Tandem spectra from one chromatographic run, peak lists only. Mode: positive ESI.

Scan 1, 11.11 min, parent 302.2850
M/Z	90.0326	103.0881	104.0745	115.1504	129.0585	131.1162	132.0746	141.1768	150.0941	155.0936	157.1098	158.1408	159.1744	165.1262	173.0960	176.1250	183.1060	189.2023	201.1038	202.1112	207.1295	219.1458	220.1420	225.1402	228.2882	246.2754	258.2340	285.2525
INTENSITY	3	8	23	2	2	16	69	4	6	4	2	10	3	2	10	8	17	2	82	31	6	3	4	3	10	15	4	100

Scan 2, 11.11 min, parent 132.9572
M/Z	88.0491	89.0085	90.0724	91.0431	101.0845	102.9732	105.1261	119.1092
INTENSITY	5	70	2	5	62	1	100	2

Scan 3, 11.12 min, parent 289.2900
M/Z	89.1196	102.1354	103.1377	106.1367	107.0969	227.2580
INTENSITY	5	18	2	100	14	1

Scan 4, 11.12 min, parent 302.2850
M/Z	90.0213	99.1182	103.0893	104.0885	115.0856	131.0807	132.0863	141.1662	150.0714	155.1887	158.1305	159.1096	165.1774	173.1146	176.1724	183.1096	189.1887	201.1188	202.1157	207.1769	219.1682	220.2683	225.1748	228.2498	246.2602	258.2013	284.2369	285.2283
INTENSITY	3	2	10	28	4	19	83	4	6	6	12	4	3	12	9	20	3	95	38	7	3	4	3	9	15	3	10	100

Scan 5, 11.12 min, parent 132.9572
M/Z	87.0936	88.9851	90.0640	91.0892	93.1015	101.0048	103.0573	105.0635	115.1395	119.0674
INTENSITY	7	80	3	7	3	64	2	100	1	2

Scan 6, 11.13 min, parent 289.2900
M/Z	88.1044	89.1101	102.1388	106.1303	107.1221
INTENSITY	39	5	19	100	15

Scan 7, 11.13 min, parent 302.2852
M/Z	90.1120	103.1424	104.0822	115.0887	116.1262	131.1235	132.1161	133.1174	141.1297	150.1582	155.0880	157.1719	158.1880	159.1075	170.2011	173.1256	176.2193	183.1429	201.1383	202.1484	207.2571	219.1679	220.1630	225.2754	228.2182	246.2825	258.1573	285.2862
INTENSITY	3	10	28	3	2	21	87	2	4	7	4	2	12	4	3	13	9	23	100	45	6	3	4	2	9	17	4	98

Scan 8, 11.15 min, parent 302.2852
M/Z	101.1188	103.1054	104.1222	106.1165	115.0818	116.1413	122.0926	129.1738	131.1092	132.1269	150.1465	155.1291	157.2027	158.1792	159.1971	165.2040	173.1740	183.1605	189.1499	201.1721	202.1654	207.2591	219.1857	220.2298	225.2153	246.2972	258.2893	285.2681
INTENSITY	1	11	28	3	3	3	2	4	19	84	6	6	2	13	4	3	13	22	3	100	44	6	3	5	3	18	3	91

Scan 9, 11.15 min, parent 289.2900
M/Z	85.1025	88.0854	89.0636	102.1189	103.1314	106.1199	107.1094	226.2843	271.3297
INTENSITY	1	41	2	19	1	100	7	2	37

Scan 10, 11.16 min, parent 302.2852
M/Z	90.1015	103.0884	104.0895	115.1380	116.1187	129.0998	131.0985	132.1139	141.0872	150.1243	155.1141	157.1226	158.1412	159.1106	173.1411	176.2060	183.1548	201.1712	202.1445	207.2540	219.1921	220.2373	225.2743	240.2762	246.2732	258.3185	285.2463	285.8900
INTENSITY	4	11	28	3	3	3	20	91	4	8	4	3	10	3	12	8	21	100	40	4	3	4	3	3	16	3	84	3

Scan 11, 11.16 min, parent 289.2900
M/Z	88.1568	89.1285	102.1900	106.1468	107.1342	226.4335	244.3372	245.3705	270.3902	271.3808
INTENSITY	23	2	10	53	5	2	7	1	100	22

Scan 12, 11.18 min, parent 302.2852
M/Z	75.0854	90.0691	103.1147	104.1167	115.1341	129.1398	131.1523	132.1215	141.1458	150.1535	155.2043	157.0724	158.1740	159.2095	173.1974	176.1500	183.1814	184.1736	201.1797	202.1757	207.1613	219.1745	220.2078	225.2490	228.2718	241.2987	246.2838	285.2732
INTENSITY	1	4	11	28	4	2	21	78	4	8	4	2	12	3	10	8	21	1	100	40	4	4	3	2	9	1	13	76

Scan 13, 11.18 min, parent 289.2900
M/Z	89.1078	106.1428	107.1397
INTENSITY	2	100	7

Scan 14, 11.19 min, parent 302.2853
M/Z	90.1004	103.0885	104.1250	115.0787	116.1477	127.1012	129.1066	131.1359	132.1248	141.1388	150.1465	155.1510	158.1902	159.1739	170.2150	173.1284	176.2266	183.1819	201.1728	202.1807	207.1496	219.1795	220.2282	225.1906	228.2574	246.3090	258.2786	285.2669
INTENSITY	4	10	29	3	2	2	3	21	78	4	6	5	13	4	3	12	8	22	100	42	3	2	4	2	9	17	2	65

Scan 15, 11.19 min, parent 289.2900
M/Z	88.0980	89.0984	102.1149	103.1377	106.1319	107.1180	226.2755	271.3272
INTENSITY	45	3	23	1	100	6	2	33

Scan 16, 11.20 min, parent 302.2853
M/Z	90.0752	103.1162	104.0955	115.1107	116.1550	122.0160	127.1240	129.1237	131.1508	132.1122	141.1608	150.1113	155.1582	158.1349	170.2099	173.1566	176.1414	183.1705	201.1449	202.1335	207.2411	219.1984	220.2645	225.1806	228.2481	246.2950	258.2148	285.2943
INTENSITY	4	10	30	4	3	3	2	3	21	88	5	7	6	12	3	15	10	22	100	44	3	3	6	2	10	15	3	66

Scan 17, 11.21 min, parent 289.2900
M/Z	88.1212	102.1335	106.1141	107.0846	226.2558	271.3078	271.9996
INTENSITY	45	22	100	8	2	37	1

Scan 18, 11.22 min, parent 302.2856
M/Z	90.0826	99.0977	103.0884	104.1066	115.0985	116.1227	122.0728	127.1376	129.0677	131.1166	132.1192	141.1355	150.0948	155.1320	158.1454	159.1134	173.0956	176.1390	183.1376	201.1642	202.1468	207.1627	219.2458	220.2705	228.2322	246.2656	258.2678	285.2834
INTENSITY	5	2	11	30	2	2	2	2	2	21	84	4	9	5	12	4	12	9	19	100	41	3	3	3	9	16	3	51

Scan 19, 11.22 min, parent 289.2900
M/Z	97.1157	107.1175	132.1162	161.1770	171.1661	174.1796	176.1520	177.1917	183.1373	201.2471	205.9900	213.0047	225.1927	229.9819	233.2590	243.2984	257.1688	261.1660	262.0246	274.9168	277.0883	281.3251	287.2194
INTENSITY	2	100	2	2	1	1	2	1	1	3	2	2	1	2	1	3	11	5	2	5	2	2	1

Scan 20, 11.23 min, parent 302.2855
M/Z	89.0823	90.1170	99.1241	101.0749	104.1027	115.1563	116.1345	122.0340	129.1493	131.1428	132.1201	150.1226	157.1049	158.1695	165.2014	173.1644	176.1333	183.1719	201.1732	202.1540	207.2126	219.1856	220.1787	225.1622	228.2331	246.2911	258.2391	285.2853
INTENSITY	2	4	2	2	29	3	2	2	3	20	87	8	2	12	2	13	8	20	100	42	3	4	5	1	7	15	4	48

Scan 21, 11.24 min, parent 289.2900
M/Z	88.1064	89.1002	102.1291	103.1151	106.1419	107.0810	244.2992	271.3209
INTENSITY	45	5	25	2	100	8	19	66

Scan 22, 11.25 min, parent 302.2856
M/Z	90.0411	103.0869	104.0791	115.1026	127.1410	131.1008	132.0904	141.1599	150.0835	155.1110	158.1537	159.1049	170.1935	173.1228	176.1312	183.1609	184.1575	201.1267	202.1463	207.1970	219.0821	220.1938	225.2048	228.2112	240.1993	246.2484	258.3172	285.2040
INTENSITY	5	11	29	3	2	20	84	3	7	4	13	3	2	14	8	21	2	100	41	2	3	5	2	10	3	18	3	42

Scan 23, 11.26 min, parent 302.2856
M/Z	90.0890	103.0935	104.1146	111.1210	115.0483	116.1381	129.1651	131.1598	132.1120	141.1349	150.1151	155.1519	157.0569	158.1446	159.1209	170.1800	173.1299	176.1568	183.1412	201.1536	202.1509	219.1758	220.1857	228.2538	240.3031	246.2922	258.3050	285.2679
INTENSITY	4	10	30	2	3	3	3	21	87	4	7	6	3	13	4	3	12	8	23	100	44	4	4	8	3	16	3	39

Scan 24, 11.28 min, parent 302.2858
M/Z	90.0551	103.1263	104.0938	115.0855	116.1169	122.1283	127.1596	131.1205	132.1059	141.1282	150.1150	155.0967	157.1778	158.1770	159.1163	170.1924	173.1147	176.1329	183.1457	184.2226	201.1451	202.1308	219.1005	220.1882	228.2229	240.2705	246.2476	285.2614
INTENSITY	4	12	31	3	2	2	2	22	88	4	8	6	2	13	3	2	13	11	23	2	100	42	4	5	9	2	17	32

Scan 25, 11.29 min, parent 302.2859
M/Z	75.0768	90.1072	101.1134	103.1309	104.1382	111.1464	115.1183	127.1192	131.1576	132.1368	141.1615	150.1155	155.1604	157.1497	158.1979	170.2216	173.1896	176.1646	183.1789	201.1731	202.1659	207.2618	219.2115	220.2487	228.2472	246.3023	258.2993	285.3206
INTENSITY	1	3	1	12	29	1	3	2	22	87	4	8	5	2	13	3	15	11	23	100	45	2	3	4	10	16	3	28

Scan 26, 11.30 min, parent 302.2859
M/Z	90.1182	103.0977	104.0737	115.0585	116.1218	122.0309	131.1149	132.1010	141.1156	150.1803	155.1216	157.1267	158.1373	159.0966	170.2093	173.1348	176.1322	183.1346	184.1278	201.1030	202.1234	219.2117	220.2239	228.2544	240.2713	258.2861	284.2854	285.2323
INTENSITY	5	13	34	4	3	2	26	95	4	7	6	2	14	4	3	13	9	24	2	100	43	3	4	10	3	2	9	29

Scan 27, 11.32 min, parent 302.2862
M/Z	89.0726	90.0644	99.1012	103.0892	104.0898	115.1485	122.1020	129.1324	131.0874	132.0845	141.0975	150.0683	155.0871	157.0129	158.1324	159.0934	173.1122	176.1335	183.1302	184.1560	201.1237	202.1298	219.1862	220.1513	228.2140	246.2612	258.1526	285.2333
INTENSITY	2	5	2	13	37	4	2	3	25	100	4	7	5	2	16	3	12	12	23	3	92	42	3	3	10	15	2	17

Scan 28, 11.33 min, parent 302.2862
M/Z	90.0555	97.1057	99.1085	103.0652	104.1025	115.1444	129.1477	130.1658	131.1137	132.1075	141.1244	150.1046	155.1466	157.1522	158.1413	159.2001	173.1210	176.1358	183.1229	201.1361	202.1378	219.1279	220.1494	228.2360	240.3032	246.2760	258.2694	285.2429
INTENSITY	4	1	2	12	36	4	2	2	24	100	4	9	6	2	15	2	12	10	19	84	39	3	3	8	2	15	5	12

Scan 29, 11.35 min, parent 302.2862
M/Z	75.0885	90.1002	103.1267	104.1150	115.1289	116.1059	129.1675	131.1463	132.1044	150.1392	155.1223	158.1461	159.1594	173.1583	176.1931	183.1251	184.1967	201.1480	202.1602	213.1728	219.1851	220.2464	228.2776	246.2671	256.2680	258.2390	270.2452	285.2752
INTENSITY	2	4	14	36	4	4	2	28	100	9	3	17	3	11	12	20	2	82	37	1	3	3	9	14	1	4	2	8

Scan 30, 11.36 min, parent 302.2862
M/Z	90.1198	103.1434	104.1336	122.1387	129.1721	131.1357	132.1229	133.0797	141.1657	157.1547	158.1787	159.1483	173.1736	183.2005	201.1968	202.1903	219.2156	220.2628	245.2366	256.1632	257.3191	258.2610	271.1857	285.2861
INTENSITY	3	13	34	2	2	25	100	1	4	1	16	2	10	16	71	34	2	4	1	1	1	5	2	6

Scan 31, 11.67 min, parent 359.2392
M/Z	185.1747	209.1069	247.2223	257.1339	261.1950	263.2912	269.3266	273.1229	275.2367	284.9479	291.2878	299.0338	301.2500	303.2927	313.0652	314.3074	315.2144	316.2533	317.1080	323.1818	326.6691	327.3735	329.2138	331.2663	340.4139	341.3459	342.3578	345.3005
INTENSITY	23	5	5	5	3	3	4	3	4	7	4	100	4	9	26	10	14	7	8	4	4	43	8	7	57	67	5	3

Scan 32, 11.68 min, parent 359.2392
M/Z	167.1908	185.0979	208.9073	247.1045	259.1301	269.2181	275.2372	286.0013	296.3626	299.0670	301.3192	303.2511	309.3822	313.2786	314.3729	315.3484	323.3022	327.2394	329.3974	331.2054	341.3266	342.2577	343.3643
INTENSITY	5	31	5	4	7	3	5	4	4	100	4	11	5	25	9	9	4	35	4	4	45	6	5

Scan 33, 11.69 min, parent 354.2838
M/Z	103.1147	163.1865	175.0932	322.3076	337.1822
INTENSITY	100	2	81	2	25

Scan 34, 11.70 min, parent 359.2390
M/Z	145.1071	175.1447	185.1399	197.1996	247.0904	269.3100	271.3297	275.3446	285.0709	288.3141	299.0482	303.3085	313.1768	314.3358	315.2380	316.2882	326.7424	327.3477	328.0926	329.2837	331.2066	341.3948	342.3027	345.0928
INTENSITY	4	3	22	4	5	6	3	4	10	4	100	20	14	5	10	4	4	23	3	6	7	42	3	5

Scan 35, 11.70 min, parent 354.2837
M/Z	103.0928	119.0532	175.0839	335.3759	337.3450
INTENSITY	100	1	85	1	23

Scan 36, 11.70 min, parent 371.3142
M/Z	111.1026	129.1006	147.0666	241.2076	259.2542	297.2514	311.1334	325.3660	339.1353	343.2305	353.3989	355.1423
INTENSITY	13	50	37	35	100	1	23	1	12	1	3	4

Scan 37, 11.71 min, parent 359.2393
M/Z	167.1668	185.0348	209.0906	214.9205	229.1447	247.1479	261.2337	285.1644	297.2437	299.0422	303.3102	304.2662	309.3119	311.1873	313.2391	315.3701	316.2917	317.1855	323.3360	327.2055	329.2169	331.3477	332.3261	339.2606	340.6699	341.3479	343.2587
INTENSITY	2	16	2	3	4	3	3	5	4	100	8	2	3	2	7	11	2	2	5	14	3	3	2	3	15	29	2

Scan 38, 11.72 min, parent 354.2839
M/Z	103.0943	119.0773	163.0789	175.1028	337.1717
INTENSITY	100	1	1	90	24

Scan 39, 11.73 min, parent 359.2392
M/Z	145.1879	148.1438	167.1352	185.1696	201.1447	205.0164	209.1422	215.2264	226.2744	227.0368	247.1642	271.1955	273.3040	285.1940	287.2524	299.0917	303.0948	313.2473	314.3016	315.2457	317.2320	323.0519	327.1750	328.2180	329.1775	331.1992	341.3261	345.2158
INTENSITY	2	2	5	20	3	2	3	2	3	2	4	2	4	5	2	100	9	11	4	11	2	7	26	3	5	5	33	2

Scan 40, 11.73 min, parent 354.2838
M/Z	103.1109	119.0848	163.1385	175.0995	308.2607	322.1701	337.3060
INTENSITY	100	1	1	82	1	1	20

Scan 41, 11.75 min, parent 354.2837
M/Z	103.0942	163.1163	175.0995	322.2374	325.0819	337.3179
INTENSITY	100	1	85	1	1	20

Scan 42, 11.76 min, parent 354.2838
M/Z	103.1264	119.1254	163.1876	175.1179	308.1151	322.2820	337.3487
INTENSITY	100	1	1	80	1	1	22

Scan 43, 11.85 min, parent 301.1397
M/Z	135.1048	161.1525	163.1237	171.1103	173.1626	189.0959	203.1450	211.1262	213.1752	217.1472	227.2415	229.2102	241.1821	242.1978	243.1236	245.1318	255.1131	257.2445	258.1459	259.2790	265.3250	269.0085	271.1488	272.2566	283.2909	285.1896	286.1429	287.1691
INTENSITY	4	5	4	14	4	7	3	3	6	6	6	4	7	5	4	100	25	30	6	7	9	48	9	14	83	8	6	5

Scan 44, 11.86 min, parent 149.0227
M/Z	72.1028	83.0559	85.0182	93.1073	105.0387	114.9759	116.9538	118.9527	120.9955	122.1016	131.0923	132.1313	133.1628	140.9098	145.0424
INTENSITY	1	1	7	18	4	2	100	34	82	9	14	7	10	3	2

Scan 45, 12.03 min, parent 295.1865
M/Z	149.1682	169.1405	183.0680	199.1312	211.1553	218.8650	221.2644	223.1002	225.1799	232.8891	233.9803	235.1058	237.2244	238.2545	239.2359	249.3130	250.1895	250.9947	252.2472	259.2167	263.2275	264.2607	265.1026	267.2392	276.2757	277.2551	279.2783	280.2639
INTENSITY	2	2	41	2	2	5	2	5	2	100	4	2	2	4	2	3	5	9	3	3	17	5	9	5	3	39	2	3

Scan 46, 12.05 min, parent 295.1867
M/Z	165.1718	171.0520	183.0554	197.1366	199.0923	211.1736	218.8690	221.2570	223.0706	225.1893	232.8615	233.9081	235.0968	238.2458	239.2446	249.2130	250.2331	251.0074	252.1157	254.2747	263.2101	264.2190	265.0779	266.1508	267.2840	277.2750	279.1288	280.1958
INTENSITY	2	2	67	2	2	2	7	2	4	2	100	4	2	3	2	3	3	8	4	3	25	6	8	3	6	41	3	3

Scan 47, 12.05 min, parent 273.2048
M/Z	115.1087	129.1171	143.0686	161.0844	215.2255	216.2212	217.1867	227.1659	228.2585	229.1841	230.1732	241.2246	243.1681	245.1557	255.3040
INTENSITY	1	5	70	100	2	1	2	2	3	3	3	18	1	2	3

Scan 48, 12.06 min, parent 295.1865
M/Z	163.0986	169.1494	171.2170	179.2181	183.0685	193.1634	202.9007	217.1824	218.9251	221.2507	223.0918	224.1896	232.9049	233.9263	238.2435	249.1765	251.1065	252.3148	253.3055	254.2834	263.2783	264.1929	265.0834	267.2810	277.2613	278.1027	280.2457
INTENSITY	2	1	3	3	61	1	3	3	3	3	3	1	100	7	3	4	5	6	1	1	19	3	7	4	27	3	3

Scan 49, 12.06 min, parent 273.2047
M/Z	129.0927	143.0502	161.0719	161.9068	215.2102	227.2691	228.1841	229.2072	230.1628	231.2132	241.2066	245.1884
INTENSITY	7	75	100	1	2	2	2	2	1	2	19	2

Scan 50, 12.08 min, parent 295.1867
M/Z	159.2054	165.2076	169.1222	171.1187	175.2184	183.0523	184.0222	189.1079	211.2204	217.2577	218.9076	221.2744	222.9971	232.8701	233.9509	235.2287	241.2115	249.2341	250.2946	251.1686	252.1329	254.3178	258.7612	263.2203	265.1401	267.2328	277.2889	281.1968
INTENSITY	1	2	1	2	1	50	2	1	3	1	4	2	4	100	4	1	2	4	3	6	3	3	2	14	11	3	33	2

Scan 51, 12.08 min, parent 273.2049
M/Z	111.1488	129.0735	143.0962	161.0985	161.9028	189.1523	214.2672	216.2226	217.0546	228.1785	229.1972	230.1809	231.1715	241.1607	242.0497	243.1990	245.1757	255.2240	264.7953
INTENSITY	3	5	70	100	1	1	1	1	1	3	2	2	1	19	2	1	2	4	1

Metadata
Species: Homo sapiens
MS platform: LTQ Orbitrap Velos (Thermo Scientific)
Study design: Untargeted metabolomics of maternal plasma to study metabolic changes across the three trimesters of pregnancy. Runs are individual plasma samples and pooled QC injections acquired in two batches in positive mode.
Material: maternal plasma
Dataset: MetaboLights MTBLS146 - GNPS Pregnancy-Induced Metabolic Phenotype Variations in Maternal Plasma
